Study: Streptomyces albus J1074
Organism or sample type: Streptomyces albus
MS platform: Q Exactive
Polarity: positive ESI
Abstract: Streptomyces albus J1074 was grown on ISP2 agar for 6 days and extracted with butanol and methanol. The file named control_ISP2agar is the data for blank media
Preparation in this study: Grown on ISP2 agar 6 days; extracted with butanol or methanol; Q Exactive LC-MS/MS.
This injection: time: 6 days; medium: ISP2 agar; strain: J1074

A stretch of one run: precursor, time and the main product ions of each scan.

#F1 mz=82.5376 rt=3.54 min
strong (>30%): 80.0351
medium (5-30%): 80.5354

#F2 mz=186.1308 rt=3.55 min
strong (>30%): 145.1043 163.1148
medium (5-30%): 93.0371 95.0163 107.0525 127.0939
weak (<5%): 89.0421 121.0680 181.1250

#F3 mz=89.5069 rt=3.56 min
strong (>30%): 87.0045

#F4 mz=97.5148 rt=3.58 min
strong (>30%): 86.0071
medium (5-30%): 88.9529 90.9483
weak (<5%): 86.9205 95.0124

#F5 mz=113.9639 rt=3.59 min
strong (>30%): 90.9482 113.9639
medium (5-30%): 91.0016 96.0812 108.9586
weak (<5%): 81.9963

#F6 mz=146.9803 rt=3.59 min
strong (>30%): 123.9645
medium (5-30%): 84.9603 105.9541 124.0150
weak (<5%): 91.0547 119.0856 146.9803

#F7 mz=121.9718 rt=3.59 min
strong (>30%): 80.9456 116.9664
medium (5-30%): 98.9559

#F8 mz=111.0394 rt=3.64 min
strong (>30%): 88.0047
medium (5-30%): 87.0046 93.0702 97.0099

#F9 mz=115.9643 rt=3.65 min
strong (>30%): 92.9484 92.9995 93.0370 115.9642
medium (5-30%): 88.0762

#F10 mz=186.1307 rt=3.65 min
strong (>30%): 145.1042 163.1148
medium (5-30%): 93.0371 95.0164 107.0525 127.0939
weak (<5%): 89.0422 121.0680

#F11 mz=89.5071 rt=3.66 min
strong (>30%): 87.0045

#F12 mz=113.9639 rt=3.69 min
strong (>30%): 90.9482 113.9640
medium (5-30%): 91.0016 96.0812 108.9583
weak (<5%): 91.0579

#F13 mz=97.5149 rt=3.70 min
strong (>30%): 86.0070
medium (5-30%): 88.9528
weak (<5%): 90.9485

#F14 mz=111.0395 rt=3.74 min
strong (>30%): 88.0048 97.0099
medium (5-30%): 87.0046 93.0704

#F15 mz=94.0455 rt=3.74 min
strong (>30%): 82.0144
medium (5-30%): 80.0349 80.9455 92.0000

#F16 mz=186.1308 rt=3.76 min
strong (>30%): 145.1042 163.1148
medium (5-30%): 93.0371 95.0163 107.0526 127.0939
weak (<5%): 89.0422 121.0682 181.1254

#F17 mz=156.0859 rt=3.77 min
strong (>30%): 124.0647 133.0172 133.0698
medium (5-30%): 105.0390 113.9638 114.9657 115.0070 130.0635 142.0749 151.0274

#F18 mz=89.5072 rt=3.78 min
strong (>30%): 87.0046

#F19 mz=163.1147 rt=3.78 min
strong (>30%): 139.9822
medium (5-30%): 80.9456 98.9559 116.9664

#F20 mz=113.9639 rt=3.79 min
strong (>30%): 90.9482 113.9640
medium (5-30%): 91.0016 108.9584
weak (<5%): 96.0811

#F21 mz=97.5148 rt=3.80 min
strong (>30%): 86.0071
medium (5-30%): 88.9527 90.9482
weak (<5%): 84.9887

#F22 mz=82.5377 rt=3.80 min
strong (>30%): 80.0350

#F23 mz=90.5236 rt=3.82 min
strong (>30%): 88.0047
medium (5-30%): 84.9463 87.0046 88.0237

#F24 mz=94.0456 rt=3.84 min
strong (>30%): 80.0350 82.0144
medium (5-30%): 82.5377

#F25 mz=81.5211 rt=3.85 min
strong (>30%): 81.0176 81.0705
medium (5-30%): 81.0456

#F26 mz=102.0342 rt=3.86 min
strong (>30%): 88.0237
medium (5-30%): 97.0079
weak (<5%): 91.0015

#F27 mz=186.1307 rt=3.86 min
strong (>30%): 145.1042 163.1148
medium (5-30%): 93.0371 95.0163 107.0527 127.0938
weak (<5%): 89.0423 121.0682

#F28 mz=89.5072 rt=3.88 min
strong (>30%): 87.0045
weak (<5%): 87.5061

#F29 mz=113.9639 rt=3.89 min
strong (>30%): 90.9482 113.9639
medium (5-30%): 91.0016 96.0811 108.9587
weak (<5%): 91.0578

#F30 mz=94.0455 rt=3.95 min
strong (>30%): 82.0143
medium (5-30%): 80.0350
weak (<5%): 80.9456 92.0004 92.0579 94.0418
